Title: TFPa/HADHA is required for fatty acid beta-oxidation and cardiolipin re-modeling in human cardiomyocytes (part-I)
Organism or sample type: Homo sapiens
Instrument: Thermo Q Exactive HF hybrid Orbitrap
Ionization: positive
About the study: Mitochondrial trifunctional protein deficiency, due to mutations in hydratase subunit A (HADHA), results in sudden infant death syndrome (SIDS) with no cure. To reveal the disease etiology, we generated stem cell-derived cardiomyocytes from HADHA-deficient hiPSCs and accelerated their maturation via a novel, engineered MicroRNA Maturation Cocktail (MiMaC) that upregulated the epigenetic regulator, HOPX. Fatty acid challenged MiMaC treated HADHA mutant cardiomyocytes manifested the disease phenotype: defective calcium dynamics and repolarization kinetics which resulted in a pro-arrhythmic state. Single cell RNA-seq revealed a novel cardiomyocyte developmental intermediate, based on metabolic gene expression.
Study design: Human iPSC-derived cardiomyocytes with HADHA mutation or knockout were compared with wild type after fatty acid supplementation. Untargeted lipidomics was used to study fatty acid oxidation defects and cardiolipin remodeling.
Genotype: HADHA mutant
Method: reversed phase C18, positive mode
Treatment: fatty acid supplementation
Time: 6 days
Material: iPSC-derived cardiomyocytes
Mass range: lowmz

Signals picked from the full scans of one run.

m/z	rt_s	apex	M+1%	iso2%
214.952	255	2.0e5	-	-
196.180	255	1.8e5	-	-
279.177	255	1.6e5	-	-
437.345	256	6.1e5	17	-
561.535	256	3.4e5	35	-
545.504	256	2.9e5	46	-
431.352	256	1.7e5	-	-
930.516	256	4.5e5	-	-
729.526	256	3.2e5	-	-
854.568	256	2.3e5	58	18
677.560	256	1.6e5	-	-
187.062	257	4.8e5	-	-
464.373	257	2.4e5	23	-
776.580	257	2.0e5	52	-
447.383	257	1.0e6	-	-
930.605	257	3.7e5	68	15
734.570	257	2.4e5	56	-
748.549	257	2.0e5	50	-
236.167	258	8.7e5	-	-
575.503	258	7.7e5	33	-
852.560	258	6.0e5	48	-
776.520	258	5.8e5	46	-
835.533	258	2.4e5	58	-
547.520	258	2.4e5	-	-
923.497	258	2.1e5	-	-
809.573	258	2.0e5	-	-
714.543	258	1.9e5	-	-
832.570	258	1.7e5	-	-
188.631	258	1.6e5	-	-
929.512	258	7.5e5	-	-
339.289	258	6.3e5	21	-
492.405	258	6.2e5	36	-
816.575	258	5.5e5	49	22
447.347	258	4.8e5	-	-
479.392	258	4.2e5	-	-
840.575	258	3.5e5	52	12
857.515	258	3.3e5	44	-
726.504	258	2.6e5	61	-
845.529	258	2.4e5	61	-
822.533	258	1.7e5	-	-
614.408	258	1.6e5	-	-
445.367	259	2.1e5	18	-
784.513	259	1.8e5	32	-
559.520	260	1.3e6	38	-
132.138	260	4.8e5	-	-
821.530	260	3.4e5	-	-
363.289	260	3.3e5	26	-
928.591	260	2.3e5	63	-
416.337	260	1.6e5	-	-
689.559	260	1.5e6	42	10
462.146	260	5.8e5	41	26
799.547	260	2.7e5	45	-
843.511	260	1.9e5	49	-
196.159	260	1.9e5	-	-
711.541	261	3.3e5	51	-
317.115	261	3.0e5	14	-
883.530	261	4.1e5	57	-
861.548	261	2.7e5	47	-
905.513	261	2.1e5	35	-
380.279	262	1.3e6	-	-
601.519	262	6.7e5	43	-
878.576	262	6.5e5	46	17
135.084	262	4.5e5	-	-
721.586	262	3.3e5	45	-
492.441	262	3.2e5	41	-
810.528	262	3.1e5	52	-
435.322	262	2.3e5	-	-
464.410	262	1.7e5	-	-
752.520	262	1.4e6	42	-
469.365	262	3.2e5	28	-
371.240	262	2.3e5	-	-
139.123	262	3.9e5	-	-
716.230	263	1.2e6	64	43
830.568	263	8.5e5	54	17
747.601	263	3.8e5	46	-
760.513	263	2.2e5	-	-
852.553	263	1.6e5	-	-
196.180	263	1.7e5	-	-
214.102	264	8.9e5	-	-
405.373	264	2.9e5	30	-
216.923	264	2.5e5	-	-
214.033	264	1.7e5	-	-
547.520	264	1.8e6	44	7
809.573	264	1.4e6	35	4
228.105	264	3.0e5	-	-
323.197	264	2.5e5	-	-
220.934	264	1.6e5	-	-
413.266	265	1.4e6	32	4
226.951	265	3.6e5	-	-
283.274	265	2.5e5	-	-
288.922	265	1.7e5	-	-
573.536	265	2.5e5	46	-
214.080	266	1.1e6	-	-
883.530	266	2.9e5	-	-
279.145	266	1.9e5	-	-
196.159	266	1.8e5	-	-
856.585	266	5.4e5	54	-
786.528	266	2.4e5	-	-
326.223	266	1.8e5	-	-
861.548	266	1.7e5	-	-
481.473	267	7.9e5	32	-
816.576	267	5.6e5	44	-
352.248	267	4.5e5	-	-
363.289	267	4.3e5	-	-
821.531	267	3.4e5	52	-
842.591	267	3.2e5	53	29
692.523	267	3.1e5	43	-
531.407	267	2.6e5	20	-
793.496	267	2.3e5	-	-
799.549	267	2.3e5	43	-
568.578	267	2.0e5	-	-
526.531	267	1.9e5	-	-
553.390	267	1.7e5	-	-
847.545	267	1.6e5	-	-
843.512	267	1.6e5	-	-
741.552	267	1.0e6	33	9
766.560	267	5.4e5	53	-
771.515	267	4.8e5	52	-
575.503	267	2.3e5	59	-
764.544	267	2.2e5	-	-
769.498	267	1.8e5	-	-
213.231	267	1.7e5	-	-
214.101	267	8.6e5	-	-
313.274	267	6.7e5	23	-
749.532	267	4.3e5	51	-
338.233	268	2.5e5	-	-
242.121	268	2.3e5	-	-
214.071	268	1.9e5	-	-
196.180	268	1.8e5	-	-
686.510	268	1.5e5	-	-
664.528	268	1.2e6	41	12
195.135	268	4.2e5	-	-
860.493	268	3.6e5	57	48
870.524	268	3.5e5	50	-
818.510	268	2.5e5	-	-
195.141	268	2.5e5	-	-
887.512	268	2.1e5	-	-
195.386	268	1.9e5	-	-
131.162	269	1.8e6	-	-
381.283	269	3.1e5	-	-
803.037	269	2.2e5	-	-
142.004	269	1.7e5	-	-
214.074	269	4.2e5	-	-
214.067	269	1.8e5	-	-
900.602	270	1.7e5	35	-
778.536	270	1.4e6	51	-
627.535	270	7.4e5	43	-
1181.752	270	4.8e5	57	32
738.508	270	4.4e5	62	13
559.520	270	3.4e5	-	-
909.547	270	3.3e5	64	-
492.440	270	2.3e5	-	-
746.511	270	1.8e5	-	-
464.410	270	1.8e5	-	-
832.586	271	1.0e6	52	-
887.564	271	2.9e5	43	-
338.342	271	2.0e5	-	-
265.143	271	1.7e5	-	-
214.147	271	1.7e5	-	-
200.074	272	4.4e5	-	-
1024.677	272	3.1e5	66	-
188.055	272	2.7e5	-	-
214.031	272	2.1e5	-	-
820.606	272	8.0e5	61	18
1046.660	272	6.2e5	52	20
125.107	272	2.9e5	-	-
167.034	272	2.8e5	-	-
385.346	272	2.7e5	-	-
226.217	272	2.3e5	-	-
871.570	272	2.1e5	30	-
828.551	272	1.7e6	46	-
429.373	272	8.6e5	39	-
819.512	272	8.1e5	55	21
129.102	272	5.0e5	-	-
690.543	272	4.1e5	38	-
862.654	272	3.3e5	55	-
719.540	272	2.7e5	-	-
258.098	272	2.5e5	-	-
201.639	272	2.5e5	18	-
611.540	272	2.0e5	-	-
878.281	272	1.6e5	-	-
876.669	272	1.6e5	-	-
201.644	272	1.5e5	-	-
768.554	273	1.1e6	59	13
367.267	273	5.4e5	20	-
195.639	273	2.1e5	-	-
705.581	273	1.9e5	-	-
130.164	273	1.8e5	-	-
794.534	273	1.7e5	-	-
445.367	273	2.7e5	-	-
765.612	273	1.7e5	63	-
198.177	274	2.8e5	-	-
216.923	274	1.8e5	-	-
469.365	275	7.2e5	37	-
279.152	275	3.5e5	-	-
226.951	275	2.0e5	-	-
573.536	275	1.9e5	-	-
464.410	275	1.8e5	-	-
883.530	275	6.7e5	40	-
601.519	276	1.6e6	47	-
718.538	276	7.0e5	-	-
124.087	276	3.3e5	-	-
740.560	276	3.0e5	-	-
765.560	276	2.1e5	-	-
878.576	276	1.5e6	52	-
726.060	276	1.3e6	-	-
738.509	276	8.7e5	45	-
861.550	276	6.4e5	44	-
752.521	276	5.8e5	58	28
834.587	276	5.4e5	-	-
793.544	276	5.2e5	-	-
741.529	276	4.9e5	51	-
787.529	276	2.1e5	-	-
181.386	276	1.9e5	-	-
551.503	277	5.9e5	-	-
722.548	277	5.8e5	71	-
343.286	277	3.0e5	-	-
1076.842	277	1.1e6	124	-
176.392	277	5.0e5	-	-
698.466	277	4.6e5	-	-
726.939	278	5.6e5	-	-
703.236	278	3.4e5	-	-
212.074	278	3.0e5	-	-
176.146	278	1.4e6	-	-
125.000	278	8.2e5	-	-
189.135	278	5.2e5	-	-
818.589	278	4.4e5	-	-
1065.850	278	4.3e5	119	-
794.574	278	3.5e5	-	-
176.397	278	3.4e5	-	-
189.140	278	3.3e5	-	-
182.631	278	2.9e5	-	-
736.581	278	2.8e5	-	-
1074.335	278	2.6e5	-	-
189.386	278	2.3e5	-	-
703.928	278	1.7e5	-	-
144.175	279	5.1e5	-	-
231.109	279	1.8e5	-	-
728.567	279	3.3e5	-	-
750.564	280	1.8e6	-	-
721.586	280	3.5e5	-	-
164.136	280	3.4e5	-	-
790.535	280	2.5e5	-	-
573.536	280	3.3e5	-	-
196.160	280	2.5e5	-	-
338.233	281	2.3e5	-	-
301.141	281	1.8e6	18	-
859.530	281	8.4e5	45	18
858.525	281	3.5e5	-	-
786.504	281	2.3e5	-	-
188.055	281	2.2e5	-	-
881.512	281	2.1e5	-	-
214.105	282	3.1e5	-	-
214.148	282	1.7e5	-	-
760.565	282	1.6e5	-	-
778.536	282	1.8e6	53	-
828.551	282	1.2e6	52	-
804.551	282	1.0e6	51	-
786.538	282	4.6e5	-	-
413.266	282	4.2e5	-	-
142.004	282	1.7e5	-	-
751.572	283	1.8e6	36	-
661.528	283	1.1e6	45	-
740.523	283	9.3e5	43	-
812.544	283	7.4e5	48	-
195.157	283	3.4e5	-	-
931.528	283	3.2e5	-	-
201.639	283	3.1e5	-	-
130.161	283	2.8e5	-	-
350.254	283	2.5e5	-	-
167.034	283	2.4e5	-	-
177.133	283	2.3e5	-	-
201.644	283	1.8e5	-	-
201.890	283	1.6e5	-	-
176.636	283	1.7e6	-	-
436.342	283	1.6e6	-	-
176.882	283	1.1e6	-	-
770.569	283	1.0e6	48	-
367.267	283	8.1e5	-	-
176.887	283	6.4e5	-	-
718.537	283	6.4e5	32	-
281.165	283	6.3e5	-	-
352.248	283	5.6e5	-	-
740.558	283	5.2e5	54	-
200.074	283	4.2e5	-	-
156.113	283	1.2e6	-	-
214.074	283	3.2e5	-	-
242.121	283	3.1e5	-	-
371.240	283	2.3e5	-	-
233.112	284	4.2e5	-	-
447.383	284	2.9e5	-	-
338.342	284	2.8e5	-	-
816.588	284	2.7e5	-	-
495.488	284	2.8e5	-	-
762.602	284	2.7e5	-	-
722.512	285	8.8e5	-	-
236.167	285	8.7e5	-	-
339.289	285	7.5e5	16	-
818.591	285	6.6e5	40	-
716.565	285	6.2e5	-	-
182.394	285	5.9e5	-	-
365.305	285	4.7e5	-	-
678.543	285	4.6e5	-	-
182.399	285	4.3e5	-	-
182.645	285	3.1e5	-	-
794.567	285	3.0e5	-	-
801.565	285	2.7e5	-	-
419.315	285	2.6e5	-	-
226.150	285	2.4e5	-	-
583.325	285	2.4e5	-	-
226.395	285	2.3e5	-	-
835.593	285	5.5e5	-	-
156.881	285	4.2e5	-	-
226.144	285	4.0e5	-	-
747.600	285	3.4e5	-	-
885.546	285	2.9e5	-	-
156.885	285	2.8e5	-	-
341.305	285	2.6e5	-	-
157.132	285	1.5e5	-	-
129.102	285	5.0e5	-	-
445.367	285	3.2e5	-	-
187.057	285	2.2e5	-	-
214.102	286	7.5e5	-	-
187.062	286	4.6e5	-	-
160.023	286	3.9e5	-	-
279.152	286	3.6e5	-	-
259.147	286	3.6e5	-	-
152.047	286	3.1e5	-	-
393.290	286	3.0e5	-	-
742.574	286	2.7e5	-	-
925.516	286	2.4e5	-	-
214.033	286	2.0e5	-	-
325.220	286	1.4e6	-	-
380.279	286	1.2e6	29	-
603.293	286	4.0e5	-	-
723.517	287	7.4e5	34	-
854.571	287	4.2e5	-	-
191.070	287	4.1e5	-	-
745.557	287	3.5e5	-	-
688.491	287	3.2e5	-	-
745.499	287	2.3e5	-	-
323.196	287	1.8e5	-	-
740.544	287	1.5e6	53	-
183.386	287	1.4e6	-	-
863.564	287	1.2e6	67	8
478.389	287	1.1e6	38	-
913.578	287	1.0e6	48	-
183.391	287	8.6e5	-	-
492.405	287	5.5e5	-	-
771.572	287	5.1e5	-	-
437.346	287	4.7e5	-	-
836.598	287	3.6e5	-	-
166.097	287	3.2e5	-	-
183.637	287	3.1e5	-	-
183.641	287	2.0e5	-	-
464.373	287	1.7e5	-	-
197.168	287	1.6e5	-	-
132.138	288	5.0e5	-	-
744.044	288	4.1e5	-	-
755.035	288	3.3e5	-	-
780.044	288	4.1e5	-	-
771.515	289	3.1e5	-	-
844.607	289	2.6e5	-	-
769.055	289	5.0e5	-	-
794.597	289	3.9e5	-	-
717.590	289	3.3e5	-	-
793.558	290	9.6e5	82	-
159.030	290	5.3e5	-	-
764.522	291	1.9e6	49	-
714.505	291	6.2e5	-	-
740.559	292	6.0e5	69	-
714.542	292	5.5e5	-	-
232.119	292	8.5e5	-	-
217.089	293	8.1e5	-	-
156.113	293	4.7e5	-	-
380.279	293	4.0e5	-	-
233.112	293	3.5e5	-	-
164.136	293	1.9e5	-	-
436.342	293	1.8e5	-	-
700.572	294	9.8e5	-	-
790.245	294	7.1e5	-	-
751.537	294	4.9e5	-	-
720.553	295	1.1e6	24	-
202.399	295	9.6e5	-	-
202.149	295	1.7e6	-	-
202.393	295	1.5e6	-	-
795.067	295	2.4e5	-	-
790.575	295	1.2e6	73	-
125.000	295	6.7e5	-	-
190.140	296	1.3e6	-	-
758.190	296	9.9e5	-	-
190.146	296	7.7e5	-	-
1149.343	296	6.3e5	-	-
198.177	296	2.4e5	-	-
690.507	297	8.6e5	-	-
130.162	297	2.1e5	-	-
769.560	297	1.7e6	77	-
1159.833	297	4.3e5	106	-
705.590	297	2.4e5	-	-
781.052	298	8.0e5	-	-
